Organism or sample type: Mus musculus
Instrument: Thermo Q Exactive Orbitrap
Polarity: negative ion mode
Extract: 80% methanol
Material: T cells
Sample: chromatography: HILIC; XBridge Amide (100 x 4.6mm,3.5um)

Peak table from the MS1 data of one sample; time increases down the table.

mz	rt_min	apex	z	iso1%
559.940	14.45	4.2e4	-	-
157.070	14.45	3.5e4	-	-
213.088	14.45	2.7e4	-	-
521.983	14.48	4.7e5	-	-
130.082	14.48	4.7e5	-	-
442.017	14.48	2.3e5	1	17
116.068	14.48	1.5e5	-	-
119.031	14.48	7.6e4	-	-
136.892	14.48	5.4e4	-	-
94.030	14.48	4.2e4	-	-
144.030	14.48	3.7e4	-	-
135.050	14.48	3.5e4	-	-
99.009	14.48	3.3e4	-	-
158.912	14.48	2.7e4	-	-
141.030	14.51	3.8e4	-	-
72.993	14.51	3.4e4	-	-
130.083	14.57	4.1e5	-	-
130.070	14.57	8.8e4	-	-
88.937	14.59	1.7e5	-	-
129.019	14.59	1.6e5	-	-
129.933	14.59	1.4e5	-	-
116.068	14.59	1.4e5	-	-
88.012	14.59	3.0e4	-	-
214.049	14.59	2.9e4	-	-
126.039	14.59	2.8e4	-	-
140.843	14.59	2.8e4	-	-
89.113	14.62	3.4e5	-	-
130.243	14.62	2.9e5	-	-
116.203	14.62	1.0e5	-	-
83.025	14.62	8.8e4	-	-
174.056	14.62	5.3e4	-	-
77.015	14.62	3.7e4	-	-
129.210	14.62	3.3e4	-	-
126.905	14.65	9.7e4	-	-
141.023	14.65	8.4e4	-	-
119.070	14.65	3.5e4	-	-
130.109	14.65	3.3e4	-	-
89.047	14.68	2.2e5	-	-
130.127	14.68	1.8e5	-	-
182.057	14.68	3.5e4	-	-
131.054	14.68	3.4e4	-	-
211.109	14.68	3.2e4	-	-
205.073	14.68	2.9e4	-	-
130.098	14.71	6.7e4	-	-
198.114	14.71	2.9e4	-	-
116.081	14.71	2.6e4	-	-
127.001	14.74	1.3e5	-	-
115.051	14.74	7.0e4	-	-
130.245	14.74	5.5e4	-	-
192.066	14.74	4.4e4	-	-
89.039	14.74	3.0e4	-	-
77.015	14.74	3.0e4	-	-
232.082	14.74	2.7e4	-	-
130.082	14.76	4.5e5	-	-
71.014	14.76	9.7e4	-	-
99.009	14.79	3.9e4	-	-
120.038	14.82	4.4e5	-	-
185.082	14.82	6.3e4	-	-
173.101	14.82	5.2e4	-	-
130.109	14.82	3.7e4	-	-
257.162	14.82	3.2e4	-	-
189.067	14.82	3.1e4	-	-
119.001	14.82	2.7e4	-	-
211.092	14.82	2.6e4	-	-
278.929	14.85	3.2e4	-	-
142.041	14.85	3.0e4	-	-
293.125	14.85	3.0e4	-	-
100.040	14.85	2.8e4	-	-
156.078	14.85	2.7e4	-	-
119.031	14.88	8.2e4	-	-
140.841	14.88	5.0e4	-	-
128.031	14.88	3.4e4	-	-
112.004	14.88	3.2e4	-	-
88.936	14.90	2.8e5	-	-
89.113	14.90	2.7e5	-	-
129.931	14.90	2.4e5	-	-
130.243	14.90	2.3e5	-	-
129.060	14.90	4.6e4	-	-
118.898	14.90	4.5e4	-	-
69.009	14.90	2.7e4	-	-
130.083	14.93	4.3e5	-	-
89.015	14.96	1.5e5	-	-
130.071	14.96	1.2e5	-	-
89.034	14.96	8.2e4	-	-
89.044	14.96	4.4e4	-	-
212.104	14.96	4.1e4	-	-
167.046	14.96	3.3e4	-	-
99.045	14.96	3.0e4	-	-
136.007	14.96	3.0e4	-	-
124.051	14.96	2.6e4	-	-
131.035	14.99	2.2e5	-	-
116.067	14.99	1.4e5	-	-
115.059	14.99	4.9e4	-	-
131.066	14.99	4.4e4	-	-
202.026	14.99	3.3e4	-	-
130.104	15.02	1.1e5	-	-
119.031	15.02	7.0e4	-	-
167.035	15.02	6.1e4	-	-
185.118	15.02	3.9e4	-	-
116.058	15.02	3.8e4	-	-
77.015	15.02	3.1e4	-	-
120.038	15.05	4.6e5	-	-
89.002	15.05	2.2e5	-	-
130.047	15.05	1.9e5	-	-
129.019	15.05	1.4e5	-	-
130.913	15.05	2.7e4	-	-
156.998	15.07	7.4e4	-	-
130.128	15.10	1.8e5	-	-
226.120	15.10	7.3e4	-	-
145.062	15.10	6.9e4	-	-
157.051	15.10	4.9e4	-	-
90.031	15.10	4.2e4	-	-
225.124	15.10	3.8e4	-	-
141.030	15.10	3.8e4	-	-
60.020	15.13	3.8e4	-	-
143.108	15.13	3.2e4	-	-
234.108	15.13	3.1e4	-	-
482.961	15.13	2.8e4	-	-
134.895	15.16	1.2e5	-	-
98.025	15.16	1.1e5	-	-
130.103	15.16	5.5e4	-	-
260.112	15.16	3.7e4	-	-
295.140	15.16	2.7e4	-	-
116.081	15.16	2.7e4	-	-
207.089	15.19	4.5e4	-	-
156.030	15.19	2.8e4	-	-
86.025	15.22	3.2e4	-	-
158.995	15.24	3.7e4	-	-
284.267	15.24	2.8e4	-	-
127.001	15.27	1.3e5	-	-
416.022	15.27	1.0e5	-	-
128.031	15.27	3.5e4	-	-
137.996	15.33	4.1e4	-	-
168.043	15.33	3.0e4	-	-
317.183	15.36	2.8e4	-	-
168.114	15.36	2.7e4	-	-
61.020	15.39	2.7e4	-	-
175.072	15.41	3.5e4	-	-
116.058	15.41	2.7e4	-	-
132.057	15.41	2.6e4	-	-
116.068	15.44	1.4e5	-	-
89.034	15.44	1.2e5	-	-
130.069	15.44	7.5e4	-	-
119.031	15.44	7.2e4	-	-
130.072	15.44	6.3e4	-	-
186.077	15.44	5.4e4	-	-
356.104	15.44	4.6e4	-	-
180.042	15.44	2.8e4	-	-
130.048	15.47	1.8e5	-	-
171.077	15.47	5.8e4	-	-
140.972	15.47	3.0e4	-	-
131.046	15.47	2.9e4	-	-
187.042	15.47	2.7e4	-	-
89.113	15.50	4.2e5	-	-
130.243	15.50	3.7e5	-	-
116.203	15.50	1.3e5	-	-
89.015	15.50	1.2e5	-	-
191.056	15.50	9.7e4	-	-
130.106	15.50	5.5e4	-	-
99.009	15.50	4.7e4	-	-
129.777	15.50	4.3e4	-	-
141.030	15.50	4.1e4	-	-
112.023	15.50	4.0e4	-	-
169.098	15.50	3.9e4	-	-
228.124	15.50	3.8e4	-	-
254.968	15.50	3.0e4	-	-
129.933	15.53	1.4e5	-	-
85.030	15.53	4.3e4	-	-
278.986	15.53	2.9e4	-	-
119.001	15.53	2.9e4	-	-
119.054	15.53	2.7e4	-	-
181.098	15.53	2.7e4	-	-
154.027	15.55	4.8e4	-	-
293.125	15.55	2.7e4	-	-
113.036	15.58	7.4e4	-	-
234.098	15.58	3.4e4	-	-
214.049	15.58	2.6e4	-	-
130.104	15.61	9.5e4	-	-
169.062	15.61	4.4e4	-	-
203.082	15.61	4.1e4	-	-
117.039	15.61	3.9e4	-	-
276.950	15.61	3.6e4	-	-
135.066	15.61	3.1e4	-	-
293.176	15.61	3.1e4	-	-
112.052	15.61	2.9e4	-	-
118.041	15.61	2.9e4	-	-
94.972	15.61	2.8e4	-	-
116.068	15.64	1.4e5	-	-
253.217	15.64	9.0e4	-	-
129.052	15.64	4.7e4	-	-
72.993	15.64	2.9e4	-	-
78.986	15.64	2.8e4	-	-
123.028	15.67	1.3e5	-	-
127.001	15.67	9.7e4	-	-
117.069	15.67	7.2e4	-	-
131.066	15.67	5.5e4	-	-
124.051	15.67	2.7e4	-	-
227.104	15.70	4.1e4	-	-
678.165	15.70	3.1e4	-	-
152.047	15.70	2.7e4	-	-
131.035	15.72	2.3e5	-	-
89.114	15.72	7.4e4	-	-
131.076	15.72	5.0e4	-	-
140.841	15.72	3.5e4	-	-
178.051	15.72	3.5e4	-	-
119.070	15.72	3.4e4	-	-
195.077	15.72	3.2e4	-	-
88.936	15.75	2.8e5	-	-
89.015	15.75	1.5e5	-	-
89.034	15.75	9.1e4	-	-
118.023	15.75	3.0e4	-	-
181.098	15.75	2.7e4	-	-
92.012	15.75	2.6e4	-	-
119.031	15.78	7.0e4	-	-
130.099	15.78	6.8e4	-	-
130.245	15.78	5.9e4	-	-
138.056	15.78	2.6e4	-	-
120.038	15.81	4.6e5	-	-
130.059	15.81	4.3e5	-	-
239.077	15.81	5.8e4	-	-
118.898	15.81	4.2e4	-	-
116.057	15.81	3.4e4	-	-
130.913	15.81	2.6e4	-	-
130.083	15.84	4.6e5	-	-
130.051	15.84	3.5e5	-	-
89.034	15.84	1.2e5	-	-
149.065	15.84	6.6e4	-	-
60.020	15.84	3.6e4	-	-
226.075	15.84	2.9e4	-	-
105.019	15.86	1.6e5	-	-
190.051	15.86	3.6e4	-	-
234.098	15.86	3.2e4	-	-
140.072	15.86	2.7e4	-	-
90.030	15.89	4.0e4	-	-
113.061	15.89	3.0e4	-	-
129.051	15.92	5.6e4	-	-
130.082	15.95	4.9e5	-	-
116.068	15.95	1.4e5	-	-
89.015	15.95	1.1e5	-	-
119.031	15.95	7.6e4	-	-
195.114	15.95	4.9e4	-	-
131.054	15.95	3.4e4	-	-
213.124	15.98	6.8e4	-	-
89.044	15.98	5.1e4	-	-
144.030	15.98	3.1e4	-	-
87.045	15.98	2.6e4	-	-
131.035	16.00	2.1e5	-	-
96.987	16.00	4.6e4	-	-
158.970	16.00	3.1e4	-	-
227.140	16.03	1.1e5	-	-
170.057	16.03	2.9e4	-	-
218.067	16.03	2.6e4	-	-
131.075	16.06	4.6e4	-	-
338.989	16.06	3.1e4	-	-
123.020	16.06	2.9e4	-	-
124.051	16.06	2.7e4	-	-
89.113	16.09	3.8e5	-	-
130.243	16.09	3.1e5	-	-
116.203	16.09	1.2e5	-	-
130.069	16.09	6.0e4	-	-
141.011	16.09	4.8e4	-	-
131.229	16.09	3.6e4	-	-
154.928	16.09	3.5e4	-	-
128.187	16.09	2.8e4	-	-
89.022	16.12	4.6e5	-	-
88.937	16.12	1.8e5	-	-
87.020	16.12	1.2e5	-	-
89.034	16.12	1.0e5	-	-
130.104	16.12	8.9e4	-	-
119.030	16.12	7.4e4	-	-
119.031	16.12	6.7e4	-	-
115.942	16.12	5.0e4	-	-
141.012	16.12	4.7e4	-	-
131.066	16.12	4.7e4	-	-
118.900	16.12	2.9e4	-	-
168.114	16.12	2.8e4	-	-
130.059	16.15	3.4e5	-	-
131.035	16.15	2.2e5	-	-
113.024	16.15	1.1e5	-	-
156.998	16.15	5.6e4	-	-
120.035	16.15	2.9e4	-	-
214.145	16.15	2.7e4	-	-
138.031	16.15	2.6e4	-	-
130.128	16.17	1.6e5	-	-
116.106	16.17	6.0e4	-	-
141.192	16.17	3.1e4	-	-
60.020	16.17	3.1e4	-	-
214.049	16.17	2.6e4	-	-
179.083	16.20	4.6e4	-	-
130.091	16.26	4.4e5	-	-
130.051	16.26	3.1e5	-	-
89.034	16.26	1.1e5	-	-
77.016	16.26	3.9e4	-	-
181.098	16.26	2.7e4	-	-
118.041	16.26	2.7e4	-	-
88.936	16.34	3.1e5	-	-
128.901	16.34	2.7e4	-	-
120.038	16.37	4.5e5	-	-
125.001	16.37	6.5e4	-	-
544.680	16.37	4.9e4	-	-
505.988	16.37	3.7e4	-	-
130.127	16.40	1.7e5	-	-
149.047	16.40	6.6e4	-	-
131.035	16.43	2.1e5	-	-
116.068	16.43	1.4e5	-	-
254.968	16.43	3.0e4	-	-
131.084	16.45	2.1e5	-	-
89.003	16.45	1.9e5	-	-
89.113	16.45	1.9e5	-	-
180.067	16.45	7.7e4	-	-
116.079	16.45	4.4e4	-	-
127.997	16.45	3.8e4	-	-
180.042	16.45	2.9e4	-	-
127.001	16.48	8.9e4	-	-
128.031	16.48	3.3e4	-	-
87.045	16.48	2.6e4	-	-
295.140	16.48	2.6e4	-	-
89.016	16.51	9.7e4	-	-
187.098	16.51	7.0e4	-	-
129.075	16.51	3.2e4	-	-
91.031	16.54	5.7e4	-	-
119.041	16.54	3.4e4	-	-
131.054	16.54	3.1e4	-	-
130.066	16.57	4.9e4	-	-
89.012	16.57	4.7e4	-	-
158.995	16.57	4.2e4	-	-
112.004	16.57	3.4e4	-	-
130.083	16.60	4.0e5	-	-
89.034	16.60	1.1e5	-	-
130.104	16.60	8.6e4	-	-
199.072	16.60	3.4e4	-	-
161.057	16.60	2.8e4	-	-
116.076	16.62	1.5e5	-	-
156.998	16.62	7.0e4	-	-
131.076	16.62	5.8e4	-	-
141.023	16.62	5.2e4	-	-
145.070	16.65	4.1e4	-	-
131.035	16.68	2.2e5	-	-
130.070	16.68	9.9e4	-	-
115.942	16.68	4.3e4	-	-
220.971	16.68	3.4e4	-	-
130.083	16.71	4.7e5	-	-
89.002	16.71	2.6e5	-	-
89.113	16.71	2.1e5	-	-
116.067	16.71	1.4e5	-	-
89.035	16.71	1.1e5	-	-
130.106	16.71	8.1e4	-	-
186.114	16.71	6.8e4	-	-
158.061	16.71	3.3e4	-	-
211.092	16.71	2.7e4	-	-
116.038	16.74	5.8e4	-	-
237.061	16.74	3.2e4	-	-
77.015	16.74	3.1e4	-	-
60.020	16.74	3.1e4	-	-
132.067	16.74	2.9e4	-	-
130.243	16.77	3.5e5	-	-
89.048	16.77	2.1e5	-	-
130.128	16.77	1.6e5	-	-
116.203	16.77	1.2e5	-	-
250.981	16.77	1.0e5	-	-
119.171	16.77	5.9e4	-	-
252.978	16.77	4.2e4	-	-
129.777	16.77	4.0e4	-	-
113.061	16.77	3.8e4	-	-
141.193	16.77	3.4e4	-	-
157.006	16.77	3.4e4	-	-
278.929	16.77	3.2e4	-	-
228.124	16.77	3.0e4	-	-
135.050	16.77	2.6e4	-	-
189.067	16.77	2.6e4	-	-
112.986	16.79	1.9e5	-	-
129.933	16.79	1.3e5	-	-
187.109	16.79	1.1e5	-	-
119.031	16.79	7.3e4	-	-
293.028	16.79	4.8e4	-	-
163.080	16.79	3.8e4	-	-
338.989	16.79	3.5e4	-	-
89.113	16.82	4.4e5	-	-
88.936	16.82	3.4e5	-	-
129.931	16.82	2.4e5	-	-
89.034	16.82	1.0e5	-	-
88.849	16.82	4.9e4	-	-
131.229	16.82	4.3e4	-	-
129.210	16.82	4.2e4	-	-
94.972	16.82	3.6e4	-	-
72.993	16.82	3.4e4	-	-
130.400	16.82	3.4e4	-	-
153.031	16.82	3.2e4	-	-
92.928	16.82	3.2e4	-	-
128.902	16.82	3.2e4	-	-
130.913	16.82	3.1e4	-	-
140.841	16.82	2.6e4	-	-
130.048	16.85	1.8e5	-	-
142.041	16.88	4.2e4	-	-
119.000	16.88	3.5e4	-	-
156.078	16.88	2.9e4	-	-
187.051	16.88	2.8e4	-	-
103.023	16.88	2.8e4	-	-
151.040	16.91	1.1e5	-	-
89.016	16.91	8.9e4	-	-
